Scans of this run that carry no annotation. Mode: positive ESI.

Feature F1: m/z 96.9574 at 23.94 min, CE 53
Abundant [above 50% of base peak]: m/z 56.9651

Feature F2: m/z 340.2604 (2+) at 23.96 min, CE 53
Abundant [above 50% of base peak]: m/z 100.1123, 210.1495, 276.7284, 340.2599, 343.3073
Less abundant [15-50%]: m/z 55.0546, 83.0857, 182.1545, 209.1658, 213.1786, 227.1763, 277.2292, 331.2536, 342.1573, 452.3608
Low abundance [below 15%]: m/z 82.0652, 110.0602, 111.0442, 128.0708, 163.6443, 326.2814, 344.3098

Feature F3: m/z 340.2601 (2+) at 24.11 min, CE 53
Abundant [above 50% of base peak]: m/z 100.1122, 210.1495, 276.7282, 340.2596
Less abundant [15-50%]: m/z 55.0545, 83.0855, 182.1546, 209.1649, 213.1783, 227.1754, 277.2297, 331.2529, 343.3070, 452.3595
Low abundance [below 15%]: m/z 82.0653, 83.0492, 92.0413, 111.0441, 128.0708, 163.6440, 344.3099, 453.3527

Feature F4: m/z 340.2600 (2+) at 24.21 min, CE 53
Abundant [above 50% of base peak]: m/z 100.1123, 210.1494, 276.7285, 340.2598, 343.3074
Less abundant [15-50%]: m/z 55.0545, 82.0651, 83.0858, 110.0601, 128.0708, 182.1545, 209.1659, 213.1785, 227.1759, 277.2303, 331.2564, 342.1571, 452.3588
Low abundance [below 15%]: m/z 92.0412, 111.0442, 163.6443, 326.2803

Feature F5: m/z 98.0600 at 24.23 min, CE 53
Abundant [above 50% of base peak]: m/z 56.9651

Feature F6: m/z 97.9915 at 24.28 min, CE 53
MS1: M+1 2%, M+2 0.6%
Abundant [above 50% of base peak]: m/z 56.9651

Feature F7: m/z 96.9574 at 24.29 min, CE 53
Abundant [above 50% of base peak]: m/z 56.9651

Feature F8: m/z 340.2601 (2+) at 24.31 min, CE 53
Abundant [above 50% of base peak]: m/z 100.1123, 210.1496, 276.7287, 340.2604
Less abundant [15-50%]: m/z 55.0546, 82.0653, 83.0859, 182.1547, 209.1655, 213.1780, 227.1756, 277.2297, 331.2544, 343.3079, 452.3602
Low abundance [below 15%]: m/z 111.0441, 213.6795, 272.8654, 326.2808, 331.7568, 344.3091, 453.3541

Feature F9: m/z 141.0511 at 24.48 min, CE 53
Abundant [above 50% of base peak]: m/z 56.9651
Less abundant [15-50%]: m/z 99.9708, 100.0245, 117.9814, 118.0351, 135.9920
Low abundance [below 15%]: m/z 58.9611, 82.0138, 85.0761, 95.0602, 101.0253, 112.0395, 112.0871, 119.0361, 123.0405, 124.0399

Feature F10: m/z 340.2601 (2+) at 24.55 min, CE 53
Abundant [above 50% of base peak]: m/z 100.1122, 210.1496, 276.7283, 340.2595, 343.3077
Less abundant [15-50%]: m/z 55.0546, 83.0857, 182.1550, 209.1653, 213.1787, 227.1761, 277.2297, 331.2548, 452.3605
Low abundance [below 15%]: m/z 92.0398, 110.0606, 111.0443, 128.0708, 163.6439, 272.8642, 344.3107, 453.3589

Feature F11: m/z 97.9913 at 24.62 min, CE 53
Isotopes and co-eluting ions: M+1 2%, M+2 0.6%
Abundant [above 50% of base peak]: m/z 56.9651

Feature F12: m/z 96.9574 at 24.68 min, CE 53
Abundant [above 50% of base peak]: m/z 56.9651

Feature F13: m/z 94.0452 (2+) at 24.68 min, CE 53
Abundant [above 50% of base peak]: m/z 71.0293
Less abundant [15-50%]: m/z 72.0279, 80.0345, 97.0077
Low abundance [below 15%]: m/z 55.1033, 60.0637, 67.0543, 71.5302, 82.5370, 96.0235

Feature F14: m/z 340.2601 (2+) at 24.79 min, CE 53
Abundant [above 50% of base peak]: m/z 100.1122, 210.1495, 276.7280, 340.2608
Less abundant [15-50%]: m/z 55.0546, 83.0858, 92.0416, 182.1544, 209.1648, 213.1789, 227.1756, 277.2298, 331.2546, 343.3079, 452.3611
Low abundance [below 15%]: m/z 82.0653, 84.0808, 128.0709, 244.8949, 272.8654, 344.3107, 453.3507

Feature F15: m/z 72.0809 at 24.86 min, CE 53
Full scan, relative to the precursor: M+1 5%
Abundant [above 50% of base peak]: m/z 72.0809
Low abundance [below 15%]: m/z 72.0446

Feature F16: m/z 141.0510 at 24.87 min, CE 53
Abundant [above 50% of base peak]: m/z 56.9651
Less abundant [15-50%]: m/z 99.9708, 100.0245, 117.9814, 118.0352, 135.9920
Low abundance [below 15%]: m/z 58.9611, 82.0139, 85.0761, 95.0602, 95.0854, 101.0254, 112.0395, 112.0871, 119.0361, 123.0406, 123.0556, 124.0401

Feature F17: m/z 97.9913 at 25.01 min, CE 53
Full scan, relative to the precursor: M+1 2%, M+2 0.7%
Abundant [above 50% of base peak]: m/z 56.9651

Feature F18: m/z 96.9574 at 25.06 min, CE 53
Abundant [above 50% of base peak]: m/z 56.9651

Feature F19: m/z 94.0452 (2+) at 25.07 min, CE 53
Abundant [above 50% of base peak]: m/z 71.0293
Less abundant [15-50%]: m/z 68.0496, 80.0344, 96.0236, 97.0077
Low abundance [below 15%]: m/z 52.6800, 53.6754, 56.7515, 57.0427, 58.7102, 67.0544, 71.5298, 72.0280, 81.0330, 82.5373, 98.1112, 100.0243

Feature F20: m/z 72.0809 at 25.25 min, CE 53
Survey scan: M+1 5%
Abundant [above 50% of base peak]: m/z 72.0809
Low abundance [below 15%]: m/z 72.0446

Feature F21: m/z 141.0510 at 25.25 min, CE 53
Abundant [above 50% of base peak]: m/z 56.9651
Less abundant [15-50%]: m/z 99.9707, 100.0245, 117.9814, 118.0351, 135.9920
Low abundance [below 15%]: m/z 58.9611, 82.0141, 101.0252, 112.0874, 123.0411, 123.0558

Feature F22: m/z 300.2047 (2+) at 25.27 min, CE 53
Abundant [above 50% of base peak]: m/z 100.1122, 130.9331, 148.9433, 218.6634, 282.1942
Less abundant [15-50%]: m/z 55.0546, 82.0651, 83.0856, 84.0809, 89.0599, 92.0452, 110.0602, 111.0442, 128.0709, 141.1152, 166.9537, 182.1544, 199.1807, 204.6654, 210.1499, 282.6959, 291.1991

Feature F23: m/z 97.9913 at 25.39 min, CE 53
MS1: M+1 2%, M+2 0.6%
Abundant [above 50% of base peak]: m/z 56.9651

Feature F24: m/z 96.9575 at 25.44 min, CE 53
Abundant [above 50% of base peak]: m/z 56.9651

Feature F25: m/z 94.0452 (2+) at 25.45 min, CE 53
Abundant [above 50% of base peak]: m/z 71.0293
Less abundant [15-50%]: m/z 72.0278, 80.0344, 96.0236, 97.0080
Low abundance [below 15%]: m/z 56.9649, 59.5213, 63.9848, 67.0543, 71.5299, 79.1208, 81.7579, 82.5371, 103.0657, 103.0786, 118.4603, 141.8700, 173.7399

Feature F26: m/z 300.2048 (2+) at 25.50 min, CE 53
Abundant [above 50% of base peak]: m/z 55.0545, 100.1122, 130.9330, 148.9440, 210.1498, 218.6624, 282.1941
Less abundant [15-50%]: m/z 82.0652, 83.0493, 110.0602, 128.0711, 141.1152, 155.1124, 166.9549, 182.1541, 199.1812, 204.6652, 209.1654, 212.0953, 219.1637, 282.6955, 291.1996

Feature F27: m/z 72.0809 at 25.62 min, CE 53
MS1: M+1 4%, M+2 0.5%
Abundant [above 50% of base peak]: m/z 72.0810
Low abundance [below 15%]: m/z 56.0498

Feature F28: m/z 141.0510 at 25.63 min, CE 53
Abundant [above 50% of base peak]: m/z 56.9651
Less abundant [15-50%]: m/z 99.9707, 100.0245, 117.9814, 118.0350, 135.9920
Low abundance [below 15%]: m/z 58.9611, 82.0141, 101.0250, 112.0872, 123.0408

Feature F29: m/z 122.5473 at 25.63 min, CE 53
Abundant [above 50% of base peak]: m/z 100.0245, 118.0351
Low abundance [below 15%]: m/z 58.9979, 77.0084, 80.0497, 82.0139, 96.0444, 98.9903, 101.0251, 119.0358

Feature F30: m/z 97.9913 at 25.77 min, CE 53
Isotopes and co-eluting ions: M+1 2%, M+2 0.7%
Abundant [above 50% of base peak]: m/z 56.9651

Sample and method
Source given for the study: Mus musculus
MS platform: Thermo Q Exactive Orbitrap
Study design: Germ-free NOD mice were colonized with stool microbiota from human trial participants who did or did not respond to short-chain fatty acid biotherapy. Stool metabolomes of the pups were compared between mice receiving responder and non-responder microbiota.
Sample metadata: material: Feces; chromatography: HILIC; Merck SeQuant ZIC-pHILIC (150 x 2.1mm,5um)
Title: Human to mouse microbiota transfer model demonstrates disease-modifying effects of the short-chain fatty acid biotherapy modified microbiota
